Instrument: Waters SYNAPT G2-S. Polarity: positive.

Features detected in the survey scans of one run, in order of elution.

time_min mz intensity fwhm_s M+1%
1.39 570.589 2.7e3 10 -
1.39 629.311 2.6e3 10 -
1.39 585.286 2.5e3 16 -
1.39 984.269 2.3e3 24 -
1.39 853.561 1.9e3 8 -
1.39 674.403 1.9e3 11 -
1.39 809.407 1.8e3 9 -
1.39 765.511 1.7e3 8 -
1.39 876.798 1.6e3 9 -
1.40 957.485 2.7e3 9 -
1.40 280.901 2.5e3 6 -
1.40 1089.568 2.5e3 10 -
1.40 680.401 2.5e3 19 -
1.40 463.265 2.5e3 6 -
1.40 837.561 2.3e3 18 -
1.40 579.346 2.2e3 8 -
1.40 363.372 2.2e3 28 -
1.40 332.666 1.8e3 8 -
1.42 332.456 3.8e3 17 -
1.42 1057.696 2.9e3 20 -
1.42 969.638 2.6e3 11 -
1.42 985.641 2.5e3 8 -
1.42 811.512 2.1e3 10 -
1.42 332.525 2.0e3 8 -
1.42 465.259 1.9e3 12 -
1.42 618.149 1.8e3 5 -
1.42 761.388 1.7e3 10 -
1.42 870.446 1.6e3 8 -
1.44 291.045 3.8e3 7 -
1.44 845.695 3.7e3 17 -
1.44 615.450 2.3e3 14 -
1.44 1029.658 2.2e3 13 -
1.44 553.312 2.1e3 12 -
1.44 699.407 2.1e3 10 -
1.44 885.713 2.0e3 7 -
1.44 617.439 2.0e3 8 -
1.44 701.407 1.8e3 5 -
1.45 980.274 6.8e3 52 89
1.45 841.659 5.2e3 20 47
1.45 1055.298 4.5e3 8 76
1.45 136.049 4.4e3 36 -
1.45 815.645 4.2e3 10 -
1.45 1081.259 3.9e3 27 54
1.45 867.679 3.4e3 33 -
1.45 958.681 3.2e3 6 -
1.45 976.130 2.8e3 17 -
1.45 969.650 2.7e3 10 -
1.45 781.392 2.4e3 9 -
1.45 1045.546 2.3e3 12 -
1.45 820.733 2.3e3 34 -
1.45 850.780 2.2e3 14 -
1.45 1076.302 2.0e3 19 -
1.45 523.301 1.8e3 8 -
1.45 521.454 1.7e3 8 -
1.45 589.406 1.7e3 11 -
1.45 1002.204 1.7e3 7 -
1.45 219.175 1.4e3 16 -
1.47 1013.665 6.9e3 36 -
1.47 695.431 2.9e3 11 -
1.47 794.718 2.8e3 15 -
1.47 825.417 2.5e3 26 -
1.47 655.379 2.4e3 12 -
1.47 579.531 2.3e3 13 -
1.47 655.103 2.1e3 17 -
1.47 673.338 2.0e3 13 -
1.47 405.225 1.8e3 12 -
1.49 240.951 5.2e3 6 -
1.49 829.667 5.0e3 33 -
1.49 722.499 3.0e3 36 -
1.49 579.353 2.7e3 15 -
1.49 649.428 2.1e3 12 -
1.49 575.500 1.9e3 12 -
1.49 788.471 1.8e3 8 -
1.49 370.430 1.8e3 6 -
1.49 681.492 1.7e3 11 -
1.51 1054.292 3.8e3 45 -
1.51 346.309 3.8e3 84 -
1.51 415.035 3.2e3 36 -
1.51 341.017 3.1e3 41 -
1.51 958.151 3.0e3 23 -
1.51 732.543 3.0e3 48 -
1.51 1015.677 2.9e3 11 -
1.51 822.752 2.9e3 23 -
1.51 848.765 2.8e3 18 -
1.51 846.698 2.4e3 6 -
1.51 763.215 2.3e3 26 -
1.51 332.561 2.3e3 12 -
1.51 682.630 2.2e3 20 -
1.51 319.042 2.1e3 16 -
1.52 374.326 5.5e3 34 -
1.52 695.634 4.5e3 40 -
1.52 1060.279 4.0e3 25 -
1.52 810.747 2.9e3 11 -
1.52 872.715 2.6e3 29 -
1.52 964.706 2.3e3 7 -
1.52 321.153 1.9e3 16 -
1.54 429.375 6.2e3 43 -
1.54 638.605 5.2e3 49 -
1.54 503.105 5.0e3 27 -
1.54 730.203 4.9e3 14 -
1.54 311.294 4.7e3 41 -
1.54 999.686 4.7e3 33 69
1.54 139.051 4.5e3 8 -
1.54 348.325 4.2e3 75 -
1.54 904.689 3.8e3 25 -
1.54 356.070 3.5e3 23 -
1.54 943.696 3.3e3 34 -
1.54 282.051 3.2e3 21 -
1.54 869.440 3.2e3 57 -
1.54 735.510 3.0e3 10 -
1.54 654.599 3.0e3 40 -
1.54 320.293 2.9e3 41 -
1.54 485.356 2.8e3 22 -
1.54 318.279 2.5e3 19 -
1.54 520.138 2.4e3 19 -
1.54 760.461 2.4e3 26 -
1.54 1080.793 2.4e3 9 -
1.54 409.109 2.1e3 16 -
1.54 836.766 2.0e3 21 -
1.56 435.089 7.0e3 20 -
1.56 173.042 6.8e3 30 -
1.56 312.362 6.7e3 37 -
1.56 132.066 6.1e3 18 -
1.56 321.081 6.0e3 18 -
1.56 283.263 5.5e3 43 -
1.56 845.685 5.0e3 21 -
1.56 443.231 4.9e3 75 -
1.56 349.109 4.8e3 23 -
1.56 416.372 4.8e3 35 -
1.56 831.220 4.7e3 7 -
1.56 985.705 4.2e3 20 61
1.56 300.289 4.2e3 32 -
1.56 242.283 3.7e3 50 -
1.56 733.538 3.5e3 24 -
1.56 371.326 3.2e3 22 -
1.56 488.508 2.9e3 73 -
1.56 389.094 2.8e3 33 -
1.56 813.633 2.8e3 24 71
1.56 542.563 2.7e3 80 -
1.56 247.081 2.5e3 16 -
1.56 332.618 2.4e3 13 -
1.56 346.345 2.3e3 64 -
1.56 804.485 2.3e3 17 -
1.56 306.242 2.3e3 25 -
1.56 728.584 2.1e3 7 -
1.56 307.228 2.1e3 7 -
1.56 1027.642 1.9e3 14 -
1.56 904.827 1.9e3 33 -
1.57 367.100 7.0e3 31 -
1.57 857.693 5.3e3 27 -
1.57 133.050 4.7e3 21 -
1.57 570.595 4.6e3 60 46
1.57 957.675 4.1e3 24 -
1.57 776.507 4.0e3 21 -
1.57 519.136 4.0e3 31 -
1.57 803.646 3.8e3 16 -
1.57 749.523 3.8e3 17 -
1.57 433.073 3.6e3 24 -
1.57 883.709 3.6e3 33 -
1.57 327.077 3.6e3 70 -
1.57 400.377 3.5e3 44 -
1.57 721.484 3.4e3 15 -
1.57 269.303 3.2e3 66 -
1.57 827.651 3.1e3 23 78
1.57 300.128 2.8e3 24 -
1.57 325.212 2.7e3 28 -
1.57 305.108 2.4e3 13 -
1.57 360.390 2.3e3 34 -
1.57 637.464 2.2e3 19 -
1.57 327.200 2.1e3 6 -
1.59 381.250 6.8e3 35 -
1.59 522.595 6.4e3 75 42
1.59 794.259 6.2e3 22 50
1.59 869.693 5.4e3 22 -
1.59 377.104 4.8e3 18 -
1.59 1174.342 4.6e3 16 -
1.59 147.092 4.5e3 5 -
1.59 855.676 4.3e3 26 -
1.59 178.123 4.1e3 5 -
1.59 803.634 4.0e3 15 -
1.59 296.294 3.8e3 23 -
1.59 897.726 3.8e3 29 62
1.59 351.125 3.7e3 25 -
1.59 808.736 3.3e3 22 -
1.59 157.170 3.2e3 32 -
1.59 600.476 3.1e3 14 -
1.59 910.251 3.1e3 43 -
1.59 429.086 2.9e3 53 -
1.59 411.371 2.7e3 52 -
1.59 357.066 2.6e3 10 -
1.59 934.871 2.5e3 6 -
1.59 885.728 2.4e3 10 -
1.59 394.082 2.3e3 13 -
1.59 932.858 2.2e3 24 -
1.59 187.059 2.2e3 6 -
1.59 332.761 1.9e3 7 -
1.61 212.237 6.2e3 91 -
1.61 268.090 4.4e3 15 -
1.61 399.249 4.1e3 33 -
1.61 693.618 4.0e3 38 -
1.61 451.083 3.9e3 25 -
1.61 423.087 3.4e3 20 -
1.61 400.341 3.3e3 32 -
1.61 809.537 2.7e3 37 -
1.61 873.721 2.7e3 12 -
1.61 332.379 2.7e3 72 -
1.61 407.094 2.6e3 10 -
1.61 505.102 2.5e3 11 -
1.61 678.475 2.5e3 26 -
1.61 365.276 2.4e3 19 -
1.61 693.460 2.4e3 38 -
1.61 332.796 2.4e3 13 -
1.61 842.660 2.3e3 10 -
1.61 552.504 2.3e3 14 -
1.61 324.325 2.2e3 18 -
1.61 680.615 2.1e3 18 -
1.61 861.670 2.0e3 12 -
1.63 738.233 5.1e3 19 41
1.63 164.129 4.7e3 7 -
1.63 697.650 4.7e3 39 -
1.63 1014.671 4.5e3 38 -
1.63 332.454 4.2e3 22 -
1.63 372.346 3.9e3 41 -
1.63 992.736 3.3e3 57 -
1.63 735.522 3.2e3 13 -
1.63 895.709 3.0e3 18 -
1.63 152.022 2.4e3 33 -
1.63 659.476 2.2e3 17 -
1.63 567.326 2.1e3 10 -
1.63 332.503 2.0e3 7 -
1.64 272.258 5.3e3 35 -
1.64 314.341 4.8e3 36 -
1.64 265.092 4.5e3 22 -
1.64 663.452 4.2e3 32 -
1.64 321.253 4.1e3 21 -
1.64 332.134 3.9e3 25 -
1.64 183.194 3.7e3 29 -
1.64 638.569 3.3e3 40 -
1.64 929.716 3.2e3 32 -
1.64 747.543 3.2e3 12 -
1.64 703.503 3.1e3 20 -
1.64 707.479 3.0e3 29 -
1.64 892.537 3.0e3 49 -
1.64 309.278 2.5e3 41 -
1.64 621.397 2.4e3 19 -
1.64 1013.682 2.3e3 5 -
1.64 1128.309 2.2e3 10 -
1.66 692.615 6.7e3 37 -
1.66 871.709 4.5e3 33 -
1.66 264.108 3.5e3 22 -
1.66 369.383 3.2e3 53 -
1.66 958.677 3.2e3 22 -
1.66 859.708 3.1e3 24 -
1.66 856.682 2.9e3 33 -
1.66 610.575 2.9e3 45 -
1.66 677.457 2.9e3 32 -
1.66 504.107 2.9e3 29 -
1.66 438.108 2.7e3 13 -
1.66 870.697 2.6e3 38 -
1.66 848.513 2.4e3 47 -
1.66 289.109 2.2e3 15 -
1.66 332.432 1.9e3 8 -
1.66 860.674 1.9e3 9 -
1.68 174.087 7.0e3 24 -
1.68 343.295 3.6e3 15 -
1.68 170.093 3.2e3 23 -
1.68 350.143 3.1e3 21 -
1.68 533.342 3.0e3 36 -
1.68 419.114 2.6e3 17 -
1.69 843.680 6.6e3 38 -
1.69 817.662 4.8e3 34 -
1.69 324.252 4.4e3 27 -
1.69 226.059 4.0e3 22 -
1.69 454.603 3.6e3 43 -
1.69 262.103 3.5e3 20 -
1.69 359.370 3.2e3 25 -
1.69 489.315 3.2e3 80 -
1.69 210.085 3.2e3 14 -
1.69 300.058 3.2e3 20 -
1.69 403.109 3.1e3 33 -
1.69 612.554 2.8e3 45 -
1.69 842.242 2.8e3 14 -
1.69 545.380 2.6e3 9 -
1.69 666.639 2.5e3 45 -
1.69 616.456 2.5e3 20 -
1.69 936.559 2.4e3 8 -
1.69 456.600 2.2e3 22 -
1.69 721.504 2.2e3 6 -
1.69 327.199 2.1e3 9 -
1.69 906.842 2.1e3 25 -
1.69 827.633 2.0e3 8 -
1.69 244.787 2.0e3 44 -
1.69 333.132 2.0e3 18 -
1.72 880.271 4.2e3 16 69
1.72 749.520 3.7e3 21 -
1.72 445.290 3.1e3 38 -
1.72 1015.673 3.0e3 17 -
1.72 332.701 2.8e3 8 -
1.72 944.174 2.7e3 33 -
1.72 132.102 2.5e3 8 -
1.72 971.652 2.1e3 8 -
1.72 897.458 2.1e3 6 -
1.72 228.268 2.0e3 38 -
1.74 261.130 4.1e3 39 -
1.74 801.633 3.3e3 35 -
1.74 752.222 3.2e3 10 -
1.74 869.682 3.1e3 11 -
1.74 577.368 3.0e3 36 -
1.74 209.115 3.0e3 31 -
1.74 360.336 2.4e3 34 -
1.74 962.145 2.3e3 47 -
1.74 228.098 2.2e3 10 -
1.74 233.063 2.0e3 11 -
1.74 366.290 1.9e3 6 -
1.74 219.187 1.9e3 15 -
1.74 700.420 1.9e3 9 -
1.74 400.253 1.8e3 8 -
1.76 844.682 3.9e3 27 -
1.76 452.606 3.5e3 44 -
1.76 441.295 3.3e3 28 -
1.76 957.682 3.3e3 13 -
1.76 783.145 3.2e3 16 -
1.76 259.282 2.9e3 63 -
1.76 1089.569 2.5e3 20 -
1.76 745.538 2.2e3 16 -
1.76 946.172 2.2e3 17 -
1.76 974.128 2.1e3 13 -
1.76 1017.527 1.9e3 12 -
1.77 957.490 3.2e3 62 -
1.77 180.123 3.2e3 8 -
1.77 509.285 2.8e3 81 -
1.77 633.430 2.7e3 69 -
1.77 661.462 2.5e3 6 -
1.77 246.784 2.4e3 48 -
1.77 307.226 2.3e3 49 -
1.77 465.259 2.2e3 26 -
1.77 379.171 2.2e3 60 -
1.77 553.310 1.9e3 56 -
1.77 869.556 1.8e3 7 -
1.77 940.181 1.7e3 7 -
1.79 829.656 4.7e3 26 -
1.79 816.643 4.5e3 46 -
1.79 705.500 2.9e3 6 -
1.79 351.068 2.7e3 21 -
1.79 969.644 2.7e3 34 -
1.79 621.394 2.6e3 20 -
1.79 831.667 2.5e3 13 -
1.79 304.742 2.4e3 22 -
1.79 813.630 2.3e3 14 -
1.79 347.183 1.6e3 5 -
1.81 406.109 3.9e3 26 -
1.81 343.296 3.1e3 40 -
1.81 825.411 2.9e3 5 -
1.81 660.424 2.7e3 12 -
1.81 589.404 2.3e3 28 -
1.81 1080.794 2.2e3 24 -
1.81 1102.727 2.2e3 22 -
1.81 349.181 1.9e3 10 -
1.83 332.305 4.4e3 60 -
1.83 611.352 3.2e3 52 -
1.83 1003.202 3.0e3 21 -
1.83 837.570 2.5e3 19 -
1.83 942.178 2.4e3 20 -
1.83 335.145 2.4e3 35 -
1.83 924.207 2.1e3 7 -
1.83 467.223 2.0e3 34 -
1.83 649.311 1.7e3 15 -
1.84 217.104 3.8e3 55 -
1.84 401.264 2.7e3 51 -
1.84 765.509 2.4e3 18 -
1.84 332.542 2.1e3 13 -
1.84 523.302 2.0e3 20 -
1.84 702.416 2.0e3 9 -
1.84 318.278 1.9e3 55 -
1.84 818.663 1.7e3 11 -
1.86 429.238 6.0e3 23 -
1.86 922.416 6.0e3 28 69
1.86 928.189 5.3e3 26 88
1.86 827.644 3.0e3 4 -
1.86 709.124 2.6e3 21 -
1.86 680.399 2.5e3 12 -
1.86 789.629 2.4e3 15 -
1.86 1189.773 2.2e3 38 -
1.86 897.459 2.0e3 9 -
1.86 1129.306 2.0e3 7 -
1.86 332.607 1.9e3 8 -
1.86 561.373 1.9e3 20 -
1.86 948.712 1.9e3 35 -
1.88 753.201 3.7e3 11 -
1.88 839.647 2.3e3 10 -
1.88 941.609 2.3e3 27 -
1.88 985.636 2.3e3 28 -
1.88 981.256 2.3e3 8 -
1.88 1145.744 2.3e3 14 -
1.88 366.408 1.7e3 14 -
1.88 332.693 1.7e3 12 -
1.89 855.163 6.2e3 26 66
1.89 927.185 5.1e3 28 -
1.89 280.096 4.1e3 33 -
1.89 803.648 3.4e3 23 -
